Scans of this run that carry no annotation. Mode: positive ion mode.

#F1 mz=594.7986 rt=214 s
70.0647:0.21
84.0434:0.07
84.0791:0.21
86.0945:0.36
91.0530:0.08
102.0506:0.09
110.0670:0.08
120.0765:0.20
129.0983:1.00
130.0626:0.10
130.0844:0.15
133.0608:0.07
136.0715:0.85
137.0745:0.11
147.0704:0.09
157.1258:0.11
159.0869:0.19
173.1232:0.10
183.1059:0.08
183.1463:0.16
187.1046:0.07
199.1028:0.39
201.1168:0.21
211.1357:0.08
215.1323:0.08
221.1210:0.13
226.1144:0.17
227.0955:0.50
229.1109:0.09
230.1405:0.07
233.0820:0.07
240.1239:0.11
244.1201:0.10
326.1628:0.17
414.2205:0.08
484.2011:0.10

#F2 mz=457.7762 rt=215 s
70.0639:0.11
84.0779:0.11
86.0947:0.22
120.0768:1.00
121.0797:0.15
129.0977:0.31
130.0817:0.20
147.1079:0.29
153.0970:0.09
171.1073:0.39
181.0899:0.22
183.1440:0.52
184.1453:0.08
185.1567:0.08
199.1016:0.35
200.1028:0.07
209.0847:0.11
211.1373:0.86
212.1428:0.11
213.1524:0.07
217.1250:0.16
245.1211:0.13
260.1896:0.17
278.1424:0.15
285.1885:0.07
310.2040:0.43
311.2057:0.11
312.1816:0.22
322.1678:0.09
359.2542:0.13
381.2376:0.09
384.2438:0.10
384.7484:0.08
409.2331:0.13
411.2514:0.15
423.2858:0.08

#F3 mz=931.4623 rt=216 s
120.0768:0.06
147.0395:0.06
212.0960:0.07
217.1274:0.09
219.1271:0.08
245.1209:0.09
281.1182:0.05
299.1266:0.12
317.0567:0.53
318.0586:0.08
346.1652:0.08
380.1814:0.08
398.1917:0.10
415.1744:0.04
467.2126:0.04
479.1052:0.09
485.2199:0.04
562.2363:0.05
616.3120:0.37
617.3154:0.12
771.1893:0.11
772.3641:0.05
772.8689:0.04
789.3519:0.04
807.9050:0.06
812.8997:0.04
813.3969:0.05
821.9026:0.15
822.4042:0.11
822.8988:0.06
857.4271:0.05
857.9230:0.05
865.4173:0.05
865.9162:0.05
922.4556:0.04
931.4625:1.00

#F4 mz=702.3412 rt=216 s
70.0648:0.19
86.0943:0.26
129.0980:0.62
130.0461:0.17
147.0723:0.39
183.1444:0.52
185.0519:0.19
187.1369:0.20
201.1169:0.21
202.0775:0.19
215.1318:0.23
230.0705:0.87
233.1218:0.19
245.1808:0.19
246.1383:0.28
261.1154:0.16
276.1628:0.19
326.1624:1.00
327.1193:0.40
327.1635:0.19
344.1500:0.47
345.1532:0.16
362.1585:0.27
363.1785:0.24
398.6957:0.25
411.2488:0.14
415.1929:0.23
502.2814:0.25
555.2273:0.23
570.2669:0.21
579.2756:0.19
587.8105:0.59
588.3126:0.39
588.8123:0.15
611.3086:0.21
649.3502:0.17

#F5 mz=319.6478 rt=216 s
123.0404:1.00
137.0561:0.07
165.0482:0.14
222.1044:0.28
236.1216:0.09

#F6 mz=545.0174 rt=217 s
84.0796:0.23
86.0944:0.48
98.0580:0.26
101.0691:0.09
110.0685:0.37
120.0775:0.49
129.0979:0.70
130.0832:0.13
136.0715:0.12
143.1127:0.13
147.1087:0.23
162.0529:0.12
169.0539:0.12
171.0726:0.10
171.1083:0.11
186.0809:0.26
188.1335:0.11
190.0471:1.00
197.1226:0.18
211.1361:0.14
213.0794:0.12
215.1327:0.15
228.0916:0.14
246.1735:0.13
252.0997:0.14
253.0852:0.13
254.1426:0.10
296.1561:0.10
299.1615:0.30
303.1300:0.09
313.1787:0.10
360.1451:0.10
367.1235:0.12
424.2047:0.18
472.2625:0.12
535.7686:0.14

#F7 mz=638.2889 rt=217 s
86.0941:0.07
120.0783:0.06
123.0410:0.05
129.0970:0.13
136.0706:0.07
222.1051:1.00
223.1086:0.15
236.1199:0.09
293.1766:0.84
294.1811:0.18
456.2353:0.86
457.2300:0.31
458.2333:0.07
474.2457:0.83
475.2486:0.24
476.2513:0.06
638.2891:0.37

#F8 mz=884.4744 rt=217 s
881.4785:0.01
882.4559:0.01
884.4738:1.00

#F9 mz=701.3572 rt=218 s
86.0943:0.20
110.0685:0.09
120.0756:0.10
129.0981:0.49
136.0724:0.10
147.0391:0.09
157.0915:0.17
187.1376:0.18
215.1322:0.13
216.0918:0.07
233.1211:0.08
239.1058:0.13
241.1207:0.07
261.1148:0.10
267.1006:0.09
271.1313:0.10
317.1807:0.23
317.6815:0.09
338.1723:0.09
344.1526:0.15
362.1613:0.09
363.1750:0.11
398.6941:0.15
426.2319:0.07
536.3033:0.15
570.2433:0.08
579.2617:0.07
611.3100:0.07
616.3305:0.07
620.7679:0.10
621.2615:0.07
629.7671:0.15
630.2712:0.09
633.3542:1.00
634.3553:0.46
635.3605:0.11

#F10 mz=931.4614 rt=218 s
120.0779:0.06
147.0403:0.11
199.1012:0.04
212.0952:0.09
217.1264:0.11
219.1269:0.10
245.1197:0.09
281.1163:0.07
293.0900:0.08
299.1263:0.14
317.0563:0.88
318.0589:0.13
346.1639:0.08
380.1808:0.07
398.1913:0.10
415.1758:0.06
433.1920:0.04
479.1048:0.15
480.1076:0.05
562.2319:0.06
616.3119:0.40
617.3135:0.13
771.1870:0.13
772.3690:0.05
807.8996:0.06
812.8929:0.06
813.3955:0.06
821.9013:0.13
822.4038:0.10
822.9023:0.08
857.4284:0.05
865.4122:0.07
865.9182:0.06
921.9529:0.05
922.4545:0.07
931.4615:1.00

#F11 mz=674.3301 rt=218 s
86.0948:0.31
120.0774:0.13
129.0619:0.22
129.0977:0.23
130.0458:0.64
136.0706:0.44
141.0986:0.15
143.1142:0.26
147.0715:1.00
155.0778:0.21
169.0916:0.23
171.1072:0.16
183.1080:0.13
183.1433:0.14
197.1218:0.14
200.0977:0.80
200.1333:0.25
228.1283:0.19
230.0701:0.18
240.1266:0.16
260.1533:0.42
263.1298:0.44
271.1683:0.44
285.1475:0.19
299.1624:0.40
300.1787:0.14
318.1331:0.12
343.1492:0.24
344.1509:0.14
360.1818:0.69
361.1834:0.19
392.1736:0.13
433.1969:0.14
434.2269:0.15
462.2215:0.22
671.3600:0.18

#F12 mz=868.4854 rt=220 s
866.4711:0.01
868.4847:1.00

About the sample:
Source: Solanum tuberosum
MS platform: maXis
Preparation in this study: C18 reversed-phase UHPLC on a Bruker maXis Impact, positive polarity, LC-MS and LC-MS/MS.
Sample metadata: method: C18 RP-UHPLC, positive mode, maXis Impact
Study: Food potato 2018
Accession: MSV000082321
